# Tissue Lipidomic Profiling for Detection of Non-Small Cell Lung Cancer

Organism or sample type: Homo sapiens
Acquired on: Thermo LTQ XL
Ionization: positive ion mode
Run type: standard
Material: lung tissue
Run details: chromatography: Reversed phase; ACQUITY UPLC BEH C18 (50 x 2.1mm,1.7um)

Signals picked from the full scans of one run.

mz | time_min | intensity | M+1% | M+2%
367.1213 | 5.77 | 2.3e5 | - | -
695.6291 | 5.77 | 2.0e5 | 49 | -
313.2138 | 5.77 | 1.2e5 | - | -
256.2269 | 5.77 | 1.0e5 | - | -
121.1245 | 5.79 | 2.5e5 | - | -
117.0661 | 5.79 | 1.2e5 | - | -
100.0762 | 5.79 | 1.1e5 | - | -
658.9130 | 5.79 | 9.8e4 | - | -
181.1222 | 5.79 | 8.8e4 | - | -
394.3081 | 5.79 | 8.7e4 | - | -
169.0971 | 5.79 | 8.4e4 | - | -
182.9851 | 5.81 | 1.7e5 | - | -
592.8738 | 5.81 | 1.7e5 | - | -
175.0976 | 5.81 | 7.5e4 | - | -
467.1943 | 5.83 | 1.1e5 | - | -
570.4578 | 5.83 | 1.1e5 | - | -
452.3941 | 5.83 | 1.0e5 | - | -
142.0863 | 5.83 | 8.2e4 | - | -
424.4511 | 5.85 | 3.2e5 | 27 | -
658.4112 | 5.85 | 1.8e5 | - | -
152.0818 | 5.85 | 1.4e5 | - | -
259.0392 | 5.85 | 1.1e5 | - | -
411.1055 | 5.85 | 1.1e5 | - | -
508.5456 | 5.85 | 9.6e4 | - | -
1029.5575 | 5.87 | 1.1e5 | - | -
154.0049 | 5.87 | 1.1e5 | - | -
116.0821 | 5.87 | 9.5e4 | - | -
164.0819 | 5.87 | 8.8e4 | - | -
215.1251 | 5.89 | 2.5e5 | - | -
267.0949 | 5.89 | 1.2e5 | - | -
293.9895 | 5.89 | 1.2e5 | - | -
128.0707 | 5.89 | 1.0e5 | - | -
109.0764 | 5.89 | 9.9e4 | - | -
137.0822 | 5.89 | 9.7e4 | - | -
283.2825 | 5.89 | 8.7e4 | - | -
119.0858 | 5.89 | 7.3e4 | - | -
206.0715 | 5.91 | 4.6e5 | 21 | -
334.2948 | 5.91 | 1.7e5 | - | -
636.9000 | 5.91 | 1.3e5 | - | -
332.2195 | 5.91 | 1.1e5 | - | -
1070.7817 | 5.91 | 9.9e4 | - | -
218.2115 | 5.91 | 8.9e4 | - | -
578.5118 | 5.93 | 2.7e5 | 46 | -
350.3264 | 5.93 | 1.2e5 | - | -
771.6170 | 5.93 | 1.0e5 | - | -
150.0914 | 5.93 | 9.9e4 | - | -
246.1012 | 5.93 | 9.9e4 | - | -
116.0709 | 5.93 | 9.5e4 | - | -
371.1011 | 5.93 | 9.3e4 | - | -
153.0910 | 5.93 | 9.1e4 | - | -
571.1430 | 5.93 | 8.6e4 | - | -
206.0457 | 5.95 | 2.5e5 | - | -
113.0712 | 5.95 | 1.4e5 | - | -
332.3311 | 5.95 | 1.1e5 | - | -
250.0797 | 5.95 | 9.5e4 | - | -
236.1675 | 5.95 | 8.1e4 | - | -
252.1885 | 5.95 | 7.4e4 | - | -
557.5337 | 5.97 | 1.4e5 | - | -
195.1379 | 5.97 | 1.1e5 | - | -
683.6293 | 5.97 | 1.1e5 | - | -
185.0233 | 5.97 | 9.7e4 | - | -
328.2846 | 5.97 | 9.7e4 | - | -
717.6110 | 5.97 | 9.0e4 | - | -
222.0196 | 5.97 | 7.7e4 | - | -
237.1526 | 5.99 | 1.1e5 | - | -
135.0553 | 5.99 | 1.1e5 | - | -
155.0814 | 5.99 | 1.0e5 | - | -
180.1018 | 5.99 | 9.5e4 | - | -
394.3525 | 5.99 | 8.3e4 | - | -
474.2855 | 6.01 | 1.3e5 | - | -
327.2015 | 6.01 | 9.7e4 | - | -
212.1182 | 6.01 | 8.0e4 | - | -
731.6266 | 6.04 | 2.8e5 | 70 | -
284.2278 | 6.04 | 1.3e5 | - | -
814.6032 | 6.04 | 1.1e5 | - | -
576.4753 | 6.08 | 4.0e5 | 38 | -
317.1959 | 6.08 | 1.5e5 | - | -
436.3408 | 6.08 | 1.1e5 | - | -
195.1590 | 6.08 | 1.1e5 | - | -
200.1644 | 6.08 | 1.0e5 | - | -
266.1516 | 6.08 | 9.7e4 | - | -
111.0920 | 6.08 | 9.1e4 | - | -
727.4658 | 6.08 | 8.8e4 | - | -
570.4579 | 6.08 | 8.0e4 | - | -
633.5063 | 6.11 | 2.2e5 | - | -
520.3329 | 6.11 | 1.2e5 | - | -
173.0804 | 6.11 | 1.1e5 | - | -
266.0132 | 6.11 | 1.0e5 | - | -
259.1345 | 6.11 | 1.0e5 | - | -
181.1223 | 6.11 | 9.7e4 | - | -
144.0655 | 6.11 | 9.6e4 | - | -
167.0815 | 6.11 | 9.6e4 | - | -
696.6327 | 6.11 | 8.8e4 | - | -
293.9895 | 6.15 | 9.6e4 | - | -
186.1852 | 6.15 | 9.3e4 | - | -
254.2477 | 6.15 | 9.0e4 | - | -
496.4206 | 6.15 | 8.9e4 | - | -
181.1434 | 6.18 | 1.3e5 | - | -
185.0920 | 6.18 | 8.8e4 | - | -
818.6108 | 6.18 | 8.3e4 | - | -
